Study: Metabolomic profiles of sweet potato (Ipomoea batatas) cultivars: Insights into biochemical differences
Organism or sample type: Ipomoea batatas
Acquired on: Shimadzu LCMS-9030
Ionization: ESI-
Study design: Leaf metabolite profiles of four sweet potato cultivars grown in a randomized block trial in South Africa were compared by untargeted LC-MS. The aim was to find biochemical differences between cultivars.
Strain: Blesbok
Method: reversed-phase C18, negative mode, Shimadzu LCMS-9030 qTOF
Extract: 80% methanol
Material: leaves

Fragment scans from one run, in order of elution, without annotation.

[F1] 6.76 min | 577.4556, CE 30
{"mz": [125.0240, 148.9908, 152.9859, 164.9861, 206.9966, 225.0075, 243.0182, 277.2175, 299.0440, 577.4567],
 "intensity": [7, 7, 13, 27, 12, 100, 11, 13, 22, 6]}

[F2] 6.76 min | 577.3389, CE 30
{"mz": [125.0240, 148.9910, 152.9858, 164.9861, 182.9967, 206.9965, 225.0075, 243.0177, 277.2175, 299.0447],
 "intensity": [8, 8, 13, 26, 5, 10, 100, 10, 13, 23]}

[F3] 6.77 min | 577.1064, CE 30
{"mz": [125.0240, 148.9909, 152.9857, 164.9861, 182.9966, 206.9969, 225.0075, 243.0180, 277.2174, 299.0444],
 "intensity": [7, 7, 11, 25, 5, 11, 100, 10, 13, 22]}

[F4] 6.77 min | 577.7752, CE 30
{"mz": [152.9862, 164.9859, 206.9969, 225.0076, 226.0111, 243.0187, 277.2170, 278.2212, 299.0445, 300.0475],
 "intensity": [14, 28, 10, 100, 28, 12, 9, 10, 22, 11]}

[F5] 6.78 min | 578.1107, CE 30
{"mz": [152.9862, 164.9862, 206.9973, 225.0077, 226.0102, 243.0191, 278.2207, 299.0446, 300.0486, 578.1111],
 "intensity": [12, 27, 12, 100, 35, 10, 12, 20, 11, 8]}

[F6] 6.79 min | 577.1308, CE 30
{"mz": [125.0240, 148.9911, 152.9859, 164.9859, 182.9966, 206.9969, 225.0076, 243.0183, 277.2175, 299.0443],
 "intensity": [7, 7, 13, 23, 5, 11, 100, 10, 14, 22]}

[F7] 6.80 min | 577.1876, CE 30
{"mz": [125.0240, 148.9912, 152.9860, 164.9860, 182.9963, 206.9971, 225.0075, 243.0183, 277.2177, 299.0444],
 "intensity": [7, 7, 12, 25, 6, 11, 100, 10, 12, 21]}

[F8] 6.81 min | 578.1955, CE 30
{"mz": [152.9860, 164.9861, 206.9972, 225.0074, 226.0104, 243.0182, 278.2215, 299.0443, 300.0476, 578.1901],
 "intensity": [15, 32, 11, 100, 35, 9, 12, 21, 10, 8]}

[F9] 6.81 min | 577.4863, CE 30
{"mz": [125.0243, 148.9910, 152.9860, 164.9861, 182.9968, 206.9972, 225.0075, 243.0181, 277.2173, 299.0442],
 "intensity": [7, 9, 14, 26, 6, 10, 100, 9, 13, 22]}

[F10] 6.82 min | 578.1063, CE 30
{"mz": [125.0242, 152.9863, 164.9862, 206.9972, 225.0074, 226.0108, 243.0187, 278.2214, 299.0446, 300.0471],
 "intensity": [8, 14, 29, 11, 100, 34, 11, 11, 21, 12]}

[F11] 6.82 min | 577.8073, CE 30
{"mz": [148.9907, 152.9862, 164.9859, 206.9964, 225.0075, 226.0105, 243.0187, 278.2203, 299.0443, 300.0471],
 "intensity": [7, 12, 21, 13, 100, 33, 9, 14, 20, 14]}

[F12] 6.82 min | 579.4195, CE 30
{"mz": [154.9818, 166.9820, 225.0083, 226.0110, 227.0045, 245.0164, 277.2181, 299.0429, 301.0432, 579.4276],
 "intensity": [13, 19, 56, 34, 100, 12, 14, 11, 32, 64]}

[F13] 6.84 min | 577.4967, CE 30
{"mz": [125.0239, 148.9911, 152.9859, 164.9862, 182.9965, 206.9967, 225.0075, 243.0180, 277.2175, 299.0443],
 "intensity": [7, 8, 13, 27, 5, 10, 100, 10, 13, 20]}

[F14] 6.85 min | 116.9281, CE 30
{"mz": [100.9261],
 "intensity": [100]}

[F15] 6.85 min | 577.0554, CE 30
{"mz": [125.0241, 148.9910, 152.9861, 164.9860, 182.9970, 206.9968, 225.0074, 243.0181, 277.2174, 299.0445],
 "intensity": [7, 8, 12, 24, 6, 10, 100, 9, 13, 24]}

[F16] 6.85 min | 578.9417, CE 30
{"mz": [150.9867, 164.9862, 166.9838, 208.9951, 225.0081, 226.0114, 227.0051, 245.0137, 277.2178, 301.0434],
 "intensity": [8, 12, 14, 9, 47, 22, 100, 8, 10, 20]}

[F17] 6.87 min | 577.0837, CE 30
{"mz": [122.9755, 125.0240, 148.9911, 152.9858, 164.9862, 206.9969, 225.0074, 243.0183, 277.2180, 299.0443],
 "intensity": [4, 6, 7, 11, 25, 11, 100, 5, 12, 25]}

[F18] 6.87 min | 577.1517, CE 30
{"mz": [125.0242, 148.9910, 152.9859, 164.9860, 206.9968, 225.0075, 243.0178, 277.2178, 299.0447, 577.1536],
 "intensity": [7, 7, 11, 24, 11, 100, 6, 11, 24, 13]}

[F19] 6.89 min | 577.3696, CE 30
{"mz": [125.0241, 134.9756, 148.9910, 152.9862, 164.9860, 206.9971, 225.0076, 243.0178, 277.2178, 299.0444],
 "intensity": [8, 4, 8, 13, 27, 11, 100, 5, 11, 25]}

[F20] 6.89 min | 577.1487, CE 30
{"mz": [125.0241, 148.9911, 152.9859, 164.9861, 206.9968, 225.0076, 243.0186, 277.2177, 299.0445, 577.1444],
 "intensity": [8, 8, 11, 30, 11, 100, 5, 11, 25, 15]}

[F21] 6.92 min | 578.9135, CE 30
{"mz": [154.9812, 164.9853, 166.9812, 208.9930, 225.0070, 226.0108, 227.0045, 277.2160, 300.0454, 301.0409],
 "intensity": [11, 17, 19, 12, 52, 21, 100, 10, 14, 27]}

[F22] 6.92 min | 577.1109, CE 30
{"mz": [125.0240, 134.9752, 148.9908, 152.9862, 164.9861, 206.9970, 225.0077, 277.2178, 299.0443, 577.1129],
 "intensity": [8, 4, 9, 13, 29, 11, 100, 11, 26, 7]}

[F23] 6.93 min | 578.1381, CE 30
{"mz": [125.0236, 152.9863, 164.9859, 165.9897, 206.9972, 225.0072, 226.0106, 278.2199, 299.0443, 300.0482],
 "intensity": [9, 10, 34, 7, 10, 100, 32, 10, 19, 10]}

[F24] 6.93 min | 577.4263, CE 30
{"mz": [122.9755, 125.0242, 134.9759, 148.9908, 152.9858, 164.9862, 206.9969, 225.0075, 277.2167, 299.0446],
 "intensity": [4, 8, 4, 8, 11, 29, 11, 100, 11, 24]}

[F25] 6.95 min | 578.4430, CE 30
{"mz": [148.9913, 152.9861, 164.9861, 165.9896, 206.9975, 225.0075, 226.0103, 278.2208, 299.0440, 300.0478],
 "intensity": [15, 12, 30, 9, 16, 100, 38, 7, 28, 12]}

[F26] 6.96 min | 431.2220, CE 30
{"mz": [152.9953],
 "intensity": [100]}

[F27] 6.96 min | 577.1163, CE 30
{"mz": [125.0239, 134.9750, 148.9910, 152.9862, 164.9860, 206.9973, 225.0074, 277.2173, 299.0445],
 "intensity": [7, 4, 8, 11, 25, 11, 100, 9, 23]}

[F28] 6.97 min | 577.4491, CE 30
{"mz": [125.0241, 134.9752, 148.9915, 152.9863, 164.9862, 206.9968, 225.0073, 277.2180, 299.0438, 577.4454],
 "intensity": [8, 6, 10, 12, 30, 11, 100, 10, 26, 11]}

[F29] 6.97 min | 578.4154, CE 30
{"mz": [148.9904, 152.9859, 164.9859, 165.9886, 206.9970, 225.0075, 226.0108, 278.2206, 299.0439, 300.0479],
 "intensity": [10, 16, 36, 8, 10, 100, 32, 7, 23, 16]}

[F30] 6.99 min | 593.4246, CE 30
{"mz": [152.9955, 223.0017, 241.0121, 277.2177, 277.3235, 315.0493, 413.2101, 593.4187],
 "intensity": [57, 4, 49, 100, 3, 27, 11, 3]}

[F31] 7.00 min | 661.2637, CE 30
{"mz": [152.9947, 241.0136, 277.2170, 286.8178, 315.0521, 358.9339, 413.2118, 577.2684, 593.2744],
 "intensity": [17, 11, 18, 7, 4, 4, 7, 11, 100]}

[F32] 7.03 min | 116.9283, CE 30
{"mz": [100.9263],
 "intensity": [100]}

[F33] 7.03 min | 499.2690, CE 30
{"mz": [152.9958, 245.0454, 271.2288, 300.3206],
 "intensity": [76, 14, 100, 6]}

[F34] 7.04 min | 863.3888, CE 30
{"mz": [135.0450, 179.0350, 351.0733, 701.3543, 863.3899],
 "intensity": [11, 14, 17, 100, 31]}

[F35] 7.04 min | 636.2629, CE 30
{"mz": [116.9284, 578.2717],
 "intensity": [100, 24]}

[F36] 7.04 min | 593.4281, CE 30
{"mz": [152.9956, 223.0018, 241.0120, 277.2173, 277.3048, 277.3318, 315.0488, 413.2117],
 "intensity": [46, 4, 46, 100, 4, 3, 26, 9]}

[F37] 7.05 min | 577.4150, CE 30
{"mz": [125.0246, 148.9910, 152.9863, 164.9860, 206.9967, 225.0077, 277.2171, 299.0439, 409.2942, 577.4146],
 "intensity": [6, 7, 10, 25, 8, 100, 8, 20, 4, 12]}

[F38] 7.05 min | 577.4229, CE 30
{"mz": [125.0238, 148.9918, 152.9853, 164.9862, 206.9958, 225.0078, 277.2173, 299.0443, 409.2975, 577.4315],
 "intensity": [9, 7, 11, 35, 13, 100, 12, 29, 8, 26]}

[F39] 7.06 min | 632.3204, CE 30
{"mz": [112.9851, 283.3925],
 "intensity": [100, 12]}

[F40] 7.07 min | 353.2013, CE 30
{"mz": [353.2010],
 "intensity": [100]}

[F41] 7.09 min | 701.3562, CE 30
{"mz": [173.0461, 191.0547, 215.0547, 351.0719, 701.3551],
 "intensity": [93, 28, 24, 16, 100]}

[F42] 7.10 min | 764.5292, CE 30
{"mz": [123.5130, 561.6539, 563.6556, 764.5338],
 "intensity": [18, 34, 100, 99]}

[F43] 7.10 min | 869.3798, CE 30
{"mz": [124.0295, 351.0746, 517.2899, 677.3123, 869.3748],
 "intensity": [7, 60, 16, 12, 100]}

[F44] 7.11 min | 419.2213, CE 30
{"mz": [251.2017],
 "intensity": [100]}

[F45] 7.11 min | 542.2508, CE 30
{"mz": [152.9957, 542.2512],
 "intensity": [100, 47]}

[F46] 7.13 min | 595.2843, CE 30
{"mz": [152.9955, 241.0125, 277.1479, 277.2183, 278.2227, 279.2208, 279.2328, 315.0484, 595.2911],
 "intensity": [100, 39, 12, 19, 29, 34, 91, 53, 71]}

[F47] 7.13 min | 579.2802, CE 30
{"mz": [148.9918, 152.9910, 164.9871, 225.0071, 379.2874, 411.3098, 579.2818],
 "intensity": [2, 3, 2, 9, 2, 5, 100]}

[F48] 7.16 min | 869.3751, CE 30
{"mz": [191.1803, 351.0733, 351.2351, 869.3791],
 "intensity": [5, 42, 7, 100]}

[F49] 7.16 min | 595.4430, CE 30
{"mz": [152.9955, 171.0069, 223.0018, 241.0119, 259.0224, 279.2332, 279.3219, 279.3376, 315.0486, 333.0584],
 "intensity": [100, 3, 17, 42, 3, 98, 2, 2, 42, 3]}

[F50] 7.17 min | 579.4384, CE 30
{"mz": [125.0243, 148.9903, 152.9855, 164.9863, 206.9965, 225.0078, 243.0182, 279.2329, 299.0445, 579.4456],
 "intensity": [8, 8, 13, 27, 8, 100, 11, 16, 24, 19]}

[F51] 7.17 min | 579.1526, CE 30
{"mz": [125.0238, 148.9910, 152.9861, 164.9860, 182.9972, 206.9966, 225.0074, 243.0178, 279.2335, 299.0445],
 "intensity": [7, 7, 12, 28, 5, 11, 100, 12, 16, 21]}

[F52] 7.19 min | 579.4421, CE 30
{"mz": [125.0242, 148.9906, 152.9857, 164.9860, 206.9966, 225.0076, 243.0173, 279.2330, 299.0441, 579.4472],
 "intensity": [6, 6, 12, 19, 9, 100, 10, 16, 21, 19]}

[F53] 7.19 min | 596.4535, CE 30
{"mz": [152.9956, 153.9990, 171.0064, 223.0007, 241.0121, 242.0161, 279.2331, 280.2365, 315.0491, 316.0525],
 "intensity": [100, 16, 5, 15, 37, 12, 43, 81, 35, 18]}

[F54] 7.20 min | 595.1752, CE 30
{"mz": [152.9955, 153.0699, 171.0062, 223.0017, 241.0120, 259.0224, 279.2332, 279.3365, 315.0490, 333.0596],
 "intensity": [100, 2, 3, 16, 39, 4, 92, 5, 39, 4]}

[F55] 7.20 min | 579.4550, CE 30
{"mz": [125.0241, 148.9916, 152.9862, 164.9860, 206.9968, 225.0073, 243.0174, 279.2329, 299.0441, 579.4499],
 "intensity": [9, 9, 12, 28, 12, 100, 9, 17, 25, 20]}

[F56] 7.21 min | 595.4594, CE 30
{"mz": [152.9955, 153.0679, 171.0062, 223.0013, 241.0117, 259.0236, 279.2332, 279.3389, 315.0490, 333.0596],
 "intensity": [100, 2, 4, 17, 36, 3, 100, 5, 33, 3]}

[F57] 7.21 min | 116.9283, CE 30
{"mz": [100.2716],
 "intensity": [100]}

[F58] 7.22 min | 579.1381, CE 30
{"mz": [125.0242, 148.9911, 152.9858, 164.9859, 206.9968, 225.0078, 243.0175, 279.2325, 299.0446, 579.1465],
 "intensity": [6, 6, 13, 21, 13, 100, 10, 17, 22, 10]}

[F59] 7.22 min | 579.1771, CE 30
{"mz": [125.0243, 148.9912, 152.9858, 164.9859, 182.9971, 206.9971, 225.0076, 243.0182, 279.2331, 299.0442],
 "intensity": [4, 7, 8, 18, 6, 9, 100, 9, 13, 24]}

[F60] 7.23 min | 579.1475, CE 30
{"mz": [148.9906, 152.9856, 164.9859, 182.9960, 206.9961, 225.0074, 243.0184, 279.2329, 299.0445, 579.1489],
 "intensity": [6, 12, 24, 6, 10, 100, 10, 15, 25, 23]}

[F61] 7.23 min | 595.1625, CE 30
{"mz": [152.9955, 171.0060, 223.0011, 241.0119, 259.0223, 279.2331, 315.0489, 333.0598],
 "intensity": [100, 4, 17, 37, 3, 93, 39, 3]}

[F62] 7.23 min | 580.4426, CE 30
{"mz": [148.9921, 152.9865, 164.9861, 206.9969, 225.0077, 226.0110, 280.2355, 299.0440, 300.0485, 580.4374],
 "intensity": [9, 22, 28, 9, 100, 30, 14, 30, 12, 31]}

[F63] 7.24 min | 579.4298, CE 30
{"mz": [125.0240, 148.9916, 152.9867, 164.9865, 206.9962, 225.0073, 243.0187, 279.2332, 299.0442, 579.4316],
 "intensity": [6, 4, 13, 19, 12, 100, 12, 14, 22, 21]}

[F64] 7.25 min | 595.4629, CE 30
{"mz": [152.9955, 153.0661, 171.0062, 223.0015, 241.0121, 259.0223, 279.2333, 279.3451, 315.0489, 333.0578],
 "intensity": [100, 3, 3, 17, 41, 3, 93, 2, 37, 3]}

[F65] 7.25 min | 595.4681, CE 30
{"mz": [152.9954, 153.0659, 171.0059, 223.0014, 241.0120, 259.0229, 279.2333, 279.3363, 315.0490, 333.0600],
 "intensity": [99, 3, 3, 17, 40, 4, 100, 5, 37, 4]}

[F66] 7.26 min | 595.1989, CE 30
{"mz": [152.9955, 171.0060, 223.0014, 241.0120, 259.0225, 279.2331, 279.3392, 315.0488, 333.0591],
 "intensity": [100, 3, 17, 41, 3, 97, 5, 37, 4]}

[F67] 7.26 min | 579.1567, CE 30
{"mz": [125.0240, 148.9910, 152.9864, 164.9862, 206.9963, 225.0075, 225.1009, 243.0186, 279.2336, 299.0446],
 "intensity": [7, 7, 9, 23, 9, 100, 6, 10, 15, 25]}

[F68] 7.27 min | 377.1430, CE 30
{"mz": [100.9327, 116.9279, 303.2090],
 "intensity": [33, 100, 9]}

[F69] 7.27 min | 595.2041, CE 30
{"mz": [152.9955, 153.0689, 171.0060, 223.0013, 241.0119, 259.0225, 279.2331, 315.0491, 333.0589],
 "intensity": [100, 2, 3, 16, 41, 3, 95, 37, 3]}

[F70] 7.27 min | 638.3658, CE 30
{"mz": [277.2148, 342.1298, 360.1399, 361.1491, 422.9690, 580.2894, 638.3651],
 "intensity": [16, 11, 100, 27, 3, 14, 30]}

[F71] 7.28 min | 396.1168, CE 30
{"mz": [103.9121, 118.8996, 119.9061, 135.9014, 136.0373, 360.1380],
 "intensity": [27, 100, 16, 30, 6, 16]}

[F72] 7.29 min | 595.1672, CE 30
{"mz": [152.9955, 153.0701, 171.0062, 223.0013, 241.0119, 259.0220, 279.2332, 279.3393, 315.0490, 333.0594],
 "intensity": [100, 2, 4, 17, 37, 3, 94, 5, 38, 3]}

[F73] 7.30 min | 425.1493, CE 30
{"mz": [102.9340, 177.0211, 219.0700, 231.0706, 285.1173, 287.1323, 289.1521],
 "intensity": [70, 51, 36, 50, 68, 100, 39]}

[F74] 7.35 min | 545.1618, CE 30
{"mz": [152.9941, 164.9049, 164.9970, 167.0108, 171.0059, 178.8846, 193.9080, 194.9157, 249.9341, 477.2824],
 "intensity": [23, 31, 15, 13, 16, 32, 48, 32, 13, 100]}

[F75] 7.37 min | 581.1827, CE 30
{"mz": [152.9959, 171.0061, 205.9086, 227.0065, 235.9188, 236.9265, 277.2176, 292.9522, 445.2371, 581.1815],
 "intensity": [14, 16, 11, 23, 12, 54, 100, 13, 17, 29]}

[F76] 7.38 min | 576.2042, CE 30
{"mz": [172.9522, 205.9312, 236.9267, 402.2405, 466.1452, 467.1541, 468.1618, 485.1648, 540.1831, 576.2060],
 "intensity": [35, 43, 60, 59, 72, 52, 45, 100, 50, 68]}

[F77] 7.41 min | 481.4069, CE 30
{"mz": [152.9955, 171.0063, 245.0433, 253.2176],
 "intensity": [65, 15, 100, 20]}

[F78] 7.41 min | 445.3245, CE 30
{"mz": [185.0217, 277.2176],
 "intensity": [3, 100]}

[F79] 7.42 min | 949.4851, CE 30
{"mz": [152.9953, 227.0334, 245.0428, 253.2177, 277.2187, 445.2370, 481.2576, 949.4876],
 "intensity": [4, 3, 22, 16, 4, 7, 100, 20]}

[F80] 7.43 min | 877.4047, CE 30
{"mz": [161.0244, 173.0452, 179.0359, 193.0497, 335.0772, 541.3185, 715.3716, 877.4056],
 "intensity": [4, 37, 5, 4, 8, 89, 100, 22]}

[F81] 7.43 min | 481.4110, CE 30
{"mz": [152.9955, 153.0702, 171.0061, 245.0432, 253.2176],
 "intensity": [63, 3, 15, 100, 20]}

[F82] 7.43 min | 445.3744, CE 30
{"mz": [185.0223, 277.2175],
 "intensity": [3, 100]}

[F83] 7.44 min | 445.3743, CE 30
{"mz": [185.0220, 277.2177],
 "intensity": [4, 100]}

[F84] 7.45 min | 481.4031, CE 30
{"mz": [152.9956, 171.0064, 245.0434, 253.2177],
 "intensity": [60, 16, 100, 18]}

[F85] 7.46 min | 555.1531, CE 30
{"mz": [122.9758, 125.0239, 148.9913, 152.9863, 164.9861, 206.9971, 225.0074, 243.0182, 255.2334, 299.0445],
 "intensity": [5, 7, 8, 12, 26, 11, 100, 10, 13, 23]}

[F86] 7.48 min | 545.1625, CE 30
{"mz": [164.9046, 167.0111, 178.8845, 178.9210, 193.9071, 194.9154, 210.9103, 249.9341, 250.9420, 266.9376],
 "intensity": [100, 33, 69, 26, 84, 61, 36, 30, 39, 28]}

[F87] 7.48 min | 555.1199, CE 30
{"mz": [125.0240, 148.9909, 152.9858, 164.9861, 206.9971, 225.0075, 225.0987, 243.0177, 255.2328, 299.0445],
 "intensity": [7, 7, 13, 27, 10, 100, 6, 11, 13, 23]}

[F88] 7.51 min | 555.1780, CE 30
{"mz": [125.0239, 148.9913, 152.9863, 164.9861, 206.9967, 225.0075, 243.0186, 255.2330, 299.0447, 555.1852],
 "intensity": [6, 7, 12, 20, 10, 100, 8, 13, 24, 6]}

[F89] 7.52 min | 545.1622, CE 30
{"mz": [163.8961, 164.9052, 178.8840, 178.9216, 193.9073, 194.9156, 249.9319, 250.9409, 267.9435, 545.1620],
 "intensity": [21, 92, 67, 29, 100, 71, 39, 29, 23, 27]}

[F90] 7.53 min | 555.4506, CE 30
{"mz": [125.0240, 148.9911, 152.9863, 164.9861, 206.9968, 225.0075, 243.0180, 255.2338, 299.0438, 555.4481],
 "intensity": [8, 6, 12, 23, 11, 100, 8, 13, 18, 15]}

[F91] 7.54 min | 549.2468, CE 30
{"mz": [152.9958, 245.0432, 253.2177, 481.2586],
 "intensity": [23, 100, 60, 14]}

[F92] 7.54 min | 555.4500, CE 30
{"mz": [125.0240, 148.9916, 152.9860, 164.9859, 206.9962, 225.0075, 243.0180, 255.2328, 299.0446, 555.4499],
 "intensity": [6, 6, 12, 24, 11, 100, 9, 13, 22, 15]}

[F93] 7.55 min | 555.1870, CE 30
{"mz": [125.0238, 148.9911, 152.9856, 164.9859, 206.9971, 225.0076, 243.0180, 255.2329, 299.0444, 555.1876],
 "intensity": [6, 9, 14, 24, 10, 100, 10, 14, 23, 11]}

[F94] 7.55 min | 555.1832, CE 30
{"mz": [122.9755, 125.0243, 148.9912, 152.9861, 164.9860, 206.9972, 225.0074, 243.0187, 255.2335, 299.0442],
 "intensity": [5, 6, 9, 11, 24, 12, 100, 12, 14, 19]}

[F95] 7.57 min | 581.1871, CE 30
{"mz": [152.9955, 167.0106, 171.0074, 205.9087, 235.9182, 236.9273, 277.2166, 445.2364, 473.1425, 581.1870],
 "intensity": [14, 15, 11, 14, 9, 25, 100, 34, 9, 8]}

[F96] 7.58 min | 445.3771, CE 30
{"mz": [110.9848, 167.0113, 185.0224, 277.2176],
 "intensity": [3, 7, 3, 100]}

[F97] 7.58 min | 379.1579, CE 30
{"mz": [100.9342, 116.9279],
 "intensity": [11, 100]}

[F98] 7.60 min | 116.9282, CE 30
{"mz": [100.9261],
 "intensity": [100]}

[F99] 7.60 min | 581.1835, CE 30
{"mz": [100.9331, 152.9946, 205.9099, 206.9146, 236.9258, 277.2190, 409.1693, 445.2365, 490.1412, 581.1828],
 "intensity": [20, 29, 38, 26, 67, 100, 23, 55, 43, 45]}

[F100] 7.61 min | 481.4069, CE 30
{"mz": [152.9956, 153.0695, 171.0062, 227.0323, 245.0433, 253.2172],
 "intensity": [100, 3, 15, 8, 95, 27]}

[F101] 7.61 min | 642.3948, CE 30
{"mz": [279.2336, 344.1456, 362.1551, 363.1643, 363.2443, 642.3951],
 "intensity": [14, 6, 100, 20, 2, 43]}

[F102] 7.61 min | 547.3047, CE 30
{"mz": [186.9703, 347.2599, 379.2859, 379.9471],
 "intensity": [2, 10, 100, 3]}

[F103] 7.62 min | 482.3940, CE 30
{"mz": [152.9956, 153.0715, 153.9988, 171.0063, 227.0335, 245.0436, 245.1389, 246.0466, 253.2180, 254.2204],
 "intensity": [100, 4, 18, 16, 7, 79, 3, 30, 13, 22]}

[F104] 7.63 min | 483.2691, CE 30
{"mz": [152.9952, 154.9993, 245.0430, 246.0482, 247.0487, 255.2334, 255.3213],
 "intensity": [15, 3, 6, 3, 6, 100, 2]}

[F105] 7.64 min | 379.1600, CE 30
{"mz": [116.9284, 245.1211, 317.1570],
 "intensity": [100, 6, 13]}

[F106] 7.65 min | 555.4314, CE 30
{"mz": [125.0238, 148.9911, 152.9866, 164.9862, 206.9967, 225.0078, 243.0202, 255.2339, 299.0439, 555.4274],
 "intensity": [7, 9, 11, 34, 14, 100, 5, 13, 24, 26]}

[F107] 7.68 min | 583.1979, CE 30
{"mz": [100.9325, 178.8840, 206.9151, 225.0062, 227.0056, 236.9258, 475.1555, 492.1580, 547.1820, 583.1968],
 "intensity": [33, 30, 30, 28, 29, 49, 60, 29, 28, 100]}

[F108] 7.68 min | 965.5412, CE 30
{"mz": [245.0414, 253.2212, 255.2340, 481.2589, 482.2643, 483.2729, 483.3808],
 "intensity": [5, 6, 7, 100, 8, 100, 3]}

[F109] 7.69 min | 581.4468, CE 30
{"mz": [125.0241, 148.9919, 152.9872, 164.9862, 206.9972, 225.0074, 243.0183, 281.2495, 299.0450, 581.4420],
 "intensity": [6, 7, 12, 23, 8, 100, 8, 16, 25, 25]}

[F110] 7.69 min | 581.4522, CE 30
{"mz": [125.0239, 148.9905, 152.9865, 164.9863, 206.9971, 225.0073, 243.0175, 281.2487, 299.0444, 581.4475],
 "intensity": [8, 6, 12, 28, 12, 100, 12, 10, 24, 29]}

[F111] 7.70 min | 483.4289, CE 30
{"mz": [152.9955, 255.2331],
 "intensity": [7, 100]}

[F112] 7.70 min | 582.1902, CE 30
{"mz": [152.9879, 164.9856, 225.0077, 226.0112, 243.0192, 281.2513, 282.2527, 299.0445, 300.0475, 582.1890],
 "intensity": [15, 22, 100, 45, 10, 11, 9, 20, 11, 18]}

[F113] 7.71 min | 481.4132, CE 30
{"mz": [152.9955, 153.0809, 171.0067, 227.0323, 245.0434, 253.2173],
 "intensity": [100, 2, 15, 9, 85, 26]}

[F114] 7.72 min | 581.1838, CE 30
{"mz": [125.0238, 148.9908, 152.9861, 164.9863, 206.9962, 225.0073, 243.0186, 281.2484, 299.0435, 581.1870],
 "intensity": [7, 6, 8, 20, 9, 100, 9, 14, 23, 19]}

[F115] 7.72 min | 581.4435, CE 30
{"mz": [125.0234, 148.9913, 152.9865, 164.9860, 206.9968, 225.0075, 243.0173, 281.2485, 299.0442, 581.4492],
 "intensity": [7, 8, 14, 20, 8, 100, 8, 14, 21, 22]}

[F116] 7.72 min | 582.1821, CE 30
{"mz": [152.9862, 164.9854, 206.9965, 225.0074, 226.0102, 243.0194, 281.2492, 282.2519, 299.0457, 300.0469],
 "intensity": [14, 27, 14, 100, 30, 12, 10, 9, 17, 15]}

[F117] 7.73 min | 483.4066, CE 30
{"mz": [152.9956, 255.2331],
 "intensity": [7, 100]}

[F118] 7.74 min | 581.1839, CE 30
{"mz": [125.0239, 148.9913, 152.9858, 164.9863, 206.9967, 225.0077, 243.0178, 281.2488, 299.0447, 581.1879],
 "intensity": [7, 5, 13, 19, 9, 100, 10, 12, 25, 28]}
